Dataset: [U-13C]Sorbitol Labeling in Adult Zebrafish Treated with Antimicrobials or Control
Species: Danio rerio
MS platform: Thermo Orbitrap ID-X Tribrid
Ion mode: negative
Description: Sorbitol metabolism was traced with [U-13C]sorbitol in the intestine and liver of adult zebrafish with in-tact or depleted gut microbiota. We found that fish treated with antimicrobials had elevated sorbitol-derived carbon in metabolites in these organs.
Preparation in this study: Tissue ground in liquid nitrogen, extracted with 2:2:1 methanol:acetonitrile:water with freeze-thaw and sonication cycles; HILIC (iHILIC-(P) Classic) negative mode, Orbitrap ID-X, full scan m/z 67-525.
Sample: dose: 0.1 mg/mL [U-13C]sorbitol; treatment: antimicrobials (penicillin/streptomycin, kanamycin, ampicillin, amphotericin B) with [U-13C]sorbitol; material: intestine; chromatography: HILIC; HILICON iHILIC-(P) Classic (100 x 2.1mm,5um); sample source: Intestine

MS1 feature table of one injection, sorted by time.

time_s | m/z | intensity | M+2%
774 | 88.040 | 1.1e4 | -
774 | 76.970 | 3.8e3 | -
775 | 127.897 | 8.2e3 | -
776 | 78.959 | 1.9e4 | -
776 | 151.043 | 3.8e3 | -
776 | 116.928 | 4.3e3 | -
777 | 182.989 | 1.1e5 | -
777 | 68.996 | 4.4e4 | -
777 | 116.934 | 1.2e4 | -
777 | 572.114 | 1.2e4 | -
777 | 196.938 | 1.0e4 | -
778 | 156.946 | 2.2e4 | -
779 | 103.040 | 3.3e4 | -
779 | 83.025 | 2.4e4 | -
779 | 106.041 | 3.7e3 | -
779 | 131.035 | 6.5e3 | -
779 | 99.020 | 3.8e3 | -
779 | 121.039 | 3.6e3 | -
780 | 125.900 | 4.2e4 | -
780 | 141.020 | 2.3e4 | -
780 | 142.996 | 4.1e3 | -
780 | 146.966 | 1.2e5 | -
780 | 293.176 | 1.1e4 | -
780 | 243.009 | 7.4e3 | -
780 | 278.941 | 5.9e3 | -
780 | 88.004 | 5.1e3 | -
780 | 128.010 | 4.0e3 | -
781 | 120.038 | 2.3e4 | -
781 | 143.991 | 8.0e3 | -
781 | 141.013 | 6.4e3 | -
781 | 129.056 | 6.0e3 | -
781 | 121.031 | 5.9e3 | -
781 | 149.944 | 5.9e3 | -
781 | 181.010 | 3.5e3 | -
782 | 402.995 | 1.8e4 | -
783 | 99.006 | 4.9e4 | -
783 | 98.025 | 3.5e3 | -
783 | 120.038 | 1.9e4 | -
783 | 78.959 | 1.7e4 | -
783 | 116.072 | 1.7e4 | -
784 | 94.981 | 7.0e4 | -
785 | 76.970 | 4.4e3 | -
785 | 147.030 | 4.4e3 | -
786 | 127.015 | 5.0e3 | -
786 | 143.107 | 4.0e3 | -
786 | 96.970 | 5.2e4 | -
787 | 125.900 | 4.2e4 | -
787 | 75.009 | 4.3e3 | -
787 | 171.102 | 3.7e3 | -
787 | 275.088 | 3.5e3 | -
788 | 73.029 | 3.1e4 | -
788 | 259.023 | 9.7e4 | 1
789 | 147.946 | 1.3e4 | -
790 | 168.981 | 1.5e4 | -
790 | 143.021 | 7.9e3 | -
791 | 120.038 | 2.0e4 | -
791 | 119.037 | 1.2e4 | -
791 | 121.031 | 4.7e3 | -
791 | 261.072 | 1.0e4 | -
791 | 243.062 | 4.6e3 | -
792 | 114.936 | 3.2e4 | -
792 | 141.013 | 5.7e3 | -
793 | 103.040 | 2.1e4 | -
793 | 278.929 | 3.7e3 | -
794 | 94.981 | 5.4e4 | -
794 | 125.900 | 3.6e4 | -
794 | 162.982 | 3.0e4 | -
794 | 184.985 | 6.0e3 | -
794 | 129.019 | 3.9e3 | -
795 | 141.020 | 1.9e4 | -
795 | 132.869 | 3.8e3 | -
795 | 141.023 | 3.6e3 | -
797 | 158.994 | 2.3e4 | -
797 | 173.009 | 9.0e3 | -
797 | 247.057 | 8.9e3 | -
797 | 116.072 | 3.9e3 | -
799 | 78.959 | 6.2e4 | -
799 | 156.986 | 2.1e4 | -
799 | 180.030 | 1.6e4 | -
799 | 238.996 | 7.2e3 | -
799 | 229.046 | 5.9e3 | -
800 | 114.980 | 1.4e4 | -
800 | 179.046 | 5.2e3 | -
800 | 285.013 | 4.6e3 | -
800 | 99.007 | 3.7e3 | -
801 | 157.074 | 4.3e3 | -
801 | 263.477 | 5.4e3 | -
801 | 157.052 | 4.6e3 | -
801 | 394.878 | 3.6e3 | -
801 | 156.967 | 3.6e3 | -
802 | 505.990 | 8.8e4 | -
802 | 543.946 | 2.5e4 | -
802 | 294.903 | 2.0e4 | -
802 | 293.486 | 5.8e3 | -
802 | 212.957 | 5.4e3 | -
802 | 252.493 | 5.1e3 | -
802 | 314.980 | 4.3e3 | -
802 | 490.858 | 4.2e3 | -
802 | 426.023 | 2.2e4 | -
802 | 174.952 | 1.3e4 | -
802 | 392.881 | 1.1e4 | -
802 | 312.933 | 9.1e3 | -
802 | 132.946 | 8.3e3 | -
802 | 410.910 | 5.3e3 | -
802 | 159.965 | 4.0e3 | -
802 | 159.994 | 3.9e3 | -
802 | 296.903 | 3.5e3 | -
803 | 78.959 | 1.0e5 | -
803 | 310.935 | 4.9e4 | -
803 | 156.950 | 2.1e4 | -
803 | 354.944 | 2.0e4 | -
803 | 408.912 | 1.6e4 | -
803 | 581.902 | 8.2e3 | -
803 | 296.901 | 4.1e3 | -
803 | 158.970 | 2.4e4 | -
803 | 450.923 | 2.0e4 | -
803 | 252.490 | 8.3e3 | -
803 | 212.907 | 6.8e3 | -
803 | 263.475 | 6.5e3 | -
803 | 157.997 | 5.5e3 | -
803 | 293.489 | 3.6e3 | -
804 | 142.975 | 2.0e4 | -
804 | 256.966 | 1.9e4 | -
804 | 201.027 | 7.7e3 | -
804 | 103.041 | 7.2e3 | -
804 | 88.988 | 4.1e3 | -
804 | 290.890 | 4.7e3 | -
804 | 143.971 | 3.6e3 | -
805 | 255.971 | 9.5e3 | -
805 | 120.038 | 8.1e3 | -
805 | 446.823 | 7.4e3 | -
805 | 212.907 | 1.1e4 | -
805 | 256.968 | 9.2e3 | -
805 | 212.921 | 6.2e3 | -
805 | 222.944 | 5.2e3 | -
805 | 452.903 | 4.6e3 | -
806 | 78.959 | 1.3e5 | -
806 | 184.987 | 1.6e4 | -
806 | 201.025 | 1.1e4 | -
806 | 562.767 | 9.0e3 | -
806 | 173.423 | 8.5e3 | -
806 | 348.846 | 7.0e3 | -
806 | 452.921 | 5.1e3 | -
806 | 255.974 | 5.0e3 | -
806 | 194.937 | 4.8e3 | -
806 | 320.918 | 4.5e3 | -
806 | 273.937 | 3.7e3 | -
806 | 83.026 | 3.5e3 | -
806 | 408.868 | 1.3e5 | 16
806 | 426.833 | 6.9e4 | -
806 | 214.911 | 5.9e4 | -
806 | 175.960 | 4.6e4 | -
806 | 464.789 | 3.9e4 | 21
806 | 506.845 | 2.7e4 | -
806 | 222.941 | 1.2e4 | -
806 | 353.949 | 8.3e3 | -
806 | 354.925 | 6.6e3 | -
806 | 159.965 | 5.3e3 | -
806 | 157.949 | 5.3e3 | -
806 | 544.801 | 5.0e3 | -
806 | 116.072 | 4.4e3 | -
806 | 506.889 | 4.0e3 | -
807 | 176.961 | 5.4e4 | -
807 | 160.993 | 3.7e3 | -
807 | 508.843 | 7.2e3 | -
807 | 312.935 | 5.0e3 | -
808 | 388.878 | 1.1e5 | -
808 | 158.994 | 5.7e4 | -
808 | 184.986 | 4.0e4 | -
808 | 256.950 | 8.4e3 | -
808 | 213.916 | 8.1e3 | -
808 | 308.901 | 7.2e3 | -
808 | 390.875 | 6.8e3 | -
808 | 243.009 | 4.7e3 | -
808 | 75.009 | 4.5e3 | -
808 | 114.937 | 3.7e3 | -
809 | 428.831 | 7.4e3 | -
809 | 158.971 | 7.4e3 | -
809 | 123.902 | 6.0e3 | -
809 | 101.025 | 4.3e3 | -
809 | 256.947 | 1.7e4 | -
809 | 158.996 | 1.2e4 | -
809 | 490.871 | 9.5e3 | -
809 | 130.088 | 6.1e3 | -
809 | 97.977 | 5.3e3 | -
809 | 392.938 | 5.1e3 | -
809 | 376.907 | 4.2e3 | -
810 | 212.907 | 1.1e4 | -
810 | 120.039 | 8.0e3 | -
810 | 330.873 | 6.7e3 | -
810 | 232.895 | 5.6e3 | -
810 | 132.947 | 5.2e3 | -
810 | 125.900 | 4.6e3 | -
810 | 394.892 | 4.1e3 | -
810 | 78.959 | 1.1e5 | -
810 | 448.815 | 1.7e4 | -
810 | 173.424 | 8.7e3 | -
810 | 79.957 | 5.7e3 | -
810 | 546.793 | 5.5e3 | -
810 | 430.849 | 5.2e3 | -
810 | 337.974 | 4.1e3 | -
811 | 348.836 | 1.1e4 | -
811 | 212.908 | 7.4e3 | -
811 | 330.870 | 6.4e3 | -
811 | 255.235 | 6.2e3 | -
811 | 162.940 | 4.1e3 | -
811 | 194.939 | 1.5e4 | -
811 | 310.882 | 1.3e4 | -
811 | 232.893 | 7.9e3 | -
811 | 98.957 | 6.3e3 | -
811 | 386.792 | 5.8e3 | -
811 | 292.914 | 4.9e3 | -
811 | 146.025 | 4.4e3 | -
811 | 141.069 | 3.6e3 | -
811 | 129.056 | 3.5e3 | -
812 | 78.959 | 6.2e4 | -
812 | 392.893 | 4.1e4 | -
812 | 310.880 | 1.5e4 | -
812 | 176.962 | 1.3e4 | -
812 | 310.937 | 8.2e3 | -
812 | 182.990 | 6.9e3 | -
812 | 311.896 | 6.5e3 | -
812 | 123.903 | 5.6e3 | -
812 | 332.871 | 4.9e3 | -
812 | 272.924 | 3.3e4 | -
812 | 194.937 | 2.1e4 | -
812 | 434.949 | 6.7e3 | -
812 | 370.818 | 5.9e3 | -
812 | 276.940 | 3.8e3 | -
813 | 216.919 | 1.2e4 | -
813 | 278.929 | 6.1e3 | -
813 | 336.971 | 3.2e4 | -
813 | 410.859 | 2.7e4 | -
813 | 156.986 | 2.6e4 | -
813 | 272.927 | 2.3e4 | -
813 | 98.956 | 1.5e4 | -
813 | 314.896 | 7.3e3 | -
813 | 376.964 | 7.3e3 | -
813 | 240.992 | 6.1e3 | -
813 | 196.983 | 5.2e3 | -
813 | 73.030 | 4.8e3 | -
813 | 239.997 | 4.8e3 | -
813 | 530.819 | 4.5e3 | -
813 | 174.884 | 4.2e3 | -
813 | 98.964 | 3.5e3 | -
813 | 332.862 | 1.1e4 | -
813 | 216.921 | 8.9e3 | -
813 | 418.975 | 8.0e3 | -
813 | 338.969 | 5.6e3 | -
813 | 414.875 | 4.9e3 | -
814 | 178.963 | 2.8e4 | -
814 | 238.994 | 8.3e4 | 4
814 | 432.841 | 1.5e4 | -
814 | 175.962 | 1.2e4 | -
814 | 298.925 | 5.3e3 | -
814 | 496.878 | 3.8e3 | -
815 | 174.953 | 4.2e4 | -
815 | 316.898 | 1.2e4 | -
815 | 474.897 | 9.6e3 | -
815 | 196.934 | 9.6e3 | -
815 | 262.955 | 8.7e3 | -
815 | 354.844 | 4.4e3 | -
815 | 376.919 | 4.0e4 | -
815 | 112.986 | 1.9e4 | -
815 | 200.945 | 1.7e4 | -
815 | 316.888 | 9.2e3 | -
815 | 298.922 | 7.4e3 | -
815 | 125.900 | 3.7e3 | -
816 | 320.998 | 6.4e4 | -
816 | 514.844 | 5.3e3 | -
816 | 338.870 | 4.2e3 | -
816 | 99.007 | 1.1e5 | -
816 | 178.965 | 1.0e4 | -
816 | 200.947 | 8.9e3 | -
816 | 141.030 | 5.7e3 | -
816 | 119.038 | 4.8e3 | -
816 | 140.984 | 3.6e3 | -
816 | 140.972 | 3.5e3 | -
817 | 141.010 | 1.5e4 | -
817 | 127.002 | 9.1e3 | -
817 | 141.037 | 5.5e3 | -
817 | 262.957 | 4.8e3 | -
817 | 398.901 | 8.8e3 | -
817 | 282.951 | 5.4e3 | -
817 | 322.001 | 5.2e3 | -
817 | 280.948 | 4.2e3 | -
817 | 125.900 | 3.6e3 | -
817 | 82.003 | 3.6e3 | -
818 | 372.903 | 4.8e4 | -
818 | 394.885 | 3.1e4 | -
818 | 403.001 | 1.7e4 | -
818 | 458.922 | 1.3e4 | -
818 | 130.088 | 7.1e3 | -
818 | 279.948 | 6.4e3 | -
818 | 278.951 | 4.8e3 | -
818 | 322.995 | 4.3e3 | -
818 | 416.867 | 2.3e4 | -
818 | 278.987 | 2.2e4 | -
818 | 360.990 | 1.2e4 | -
818 | 282.948 | 7.4e3 | -
818 | 480.905 | 5.6e3 | -
819 | 442.993 | 4.3e3 | -
819 | 426.962 | 4.0e3 | -
819 | 89.025 | 8.6e3 | -
819 | 116.972 | 7.0e3 | -
819 | 162.984 | 4.6e3 | -
820 | 173.424 | 7.1e3 | -
820 | 485.004 | 4.8e3 | -
820 | 344.959 | 4.4e3 | -
820 | 360.946 | 9.7e4 | -
820 | 174.953 | 3.1e4 | -
820 | 143.991 | 1.1e4 | -
821 | 387.027 | 4.1e4 | -
821 | 442.948 | 1.8e4 | -
821 | 197.942 | 6.1e3 | -
821 | 263.013 | 6.7e4 | -
821 | 410.988 | 8.2e3 | -
821 | 182.012 | 3.8e3 | -
821 | 196.948 | 3.5e3 | -
822 | 127.001 | 2.3e4 | -
822 | 306.027 | 1.4e4 | -
822 | 345.016 | 2.8e4 | -
822 | 224.023 | 2.7e4 | -
822 | 382.927 | 1.7e4 | -
822 | 196.945 | 1.4e4 | -
822 | 196.946 | 1.1e4 | -
822 | 464.930 | 9.4e3 | -
822 | 223.026 | 9.4e3 | -
822 | 223.027 | 9.4e3 | -
822 | 427.019 | 7.1e3 | -
822 | 278.951 | 6.8e3 | -
822 | 546.934 | 4.2e3 | -
823 | 212.914 | 1.8e4 | -
823 | 246.981 | 1.7e4 | -
823 | 142.996 | 1.3e4 | -
823 | 142.023 | 9.2e3 | -
823 | 498.871 | 9.0e3 | -
823 | 158.990 | 8.4e3 | -
823 | 469.030 | 7.5e3 | -
823 | 361.948 | 4.3e3 | -
823 | 524.951 | 4.1e3 | -
823 | 146.966 | 3.1e4 | -
823 | 300.924 | 2.7e4 | -
823 | 328.985 | 1.0e4 | -
823 | 73.030 | 3.6e3 | -
824 | 141.022 | 5.7e4 | -
824 | 96.961 | 1.6e4 | -
824 | 246.983 | 1.2e4 | -
824 | 120.039 | 5.8e3 | -
824 | 116.929 | 4.5e3 | -
824 | 388.030 | 4.4e3 | -
824 | 181.010 | 1.2e5 | -
824 | 141.021 | 8.7e4 | -
824 | 116.973 | 5.2e3 | -
824 | 144.024 | 5.1e3 | -
824 | 204.971 | 4.1e3 | -
824 | 180.032 | 4.0e3 | -
825 | 141.013 | 5.5e4 | -
825 | 94.981 | 5.0e3 | -
825 | 127.997 | 4.6e3 | -
825 | 78.959 | 3.0e4 | -
826 | 162.984 | 4.5e3 | -
826 | 174.953 | 2.9e4 | -
826 | 141.079 | 3.5e3 | -
827 | 140.965 | 9.6e3 | -
827 | 316.060 | 8.1e3 | -
827 | 127.002 | 6.3e3 | -
827 | 140.957 | 5.2e3 | -
827 | 96.970 | 4.0e3 | -
827 | 327.052 | 4.0e3 | -
827 | 123.903 | 3.8e3 | -
828 | 633.129 | 8.2e3 | -
828 | 292.927 | 3.7e3 | -
829 | 612.149 | 6.5e3 | -
829 | 305.069 | 5.6e4 | -
829 | 306.067 | 4.0e3 | -
830 | 611.146 | 2.5e4 | -
832 | 78.959 | 4.3e4 | -
832 | 141.007 | 3.6e3 | -
833 | 73.030 | 3.8e3 | -
833 | 114.937 | 3.6e3 | -
834 | 156.951 | 4.1e3 | -
835 | 217.005 | 9.3e3 | -
835 | 141.012 | 8.0e3 | -
835 | 120.038 | 4.2e3 | -
835 | 94.981 | 4.0e3 | -
836 | 68.996 | 1.0e4 | -
837 | 174.961 | 5.4e4 | -
837 | 174.968 | 7.2e3 | -
837 | 196.945 | 5.0e3 | -
837 | 141.025 | 4.4e3 | -
838 | 68.996 | 9.9e3 | -
838 | 125.899 | 4.5e3 | -
839 | 174.952 | 2.7e4 | -
840 | 96.961 | 4.2e3 | -
840 | 154.966 | 4.1e3 | -
840 | 174.884 | 3.5e3 | -
840 | 166.975 | 1.3e4 | -
840 | 156.950 | 6.2e3 | -
841 | 132.868 | 4.0e3 | -
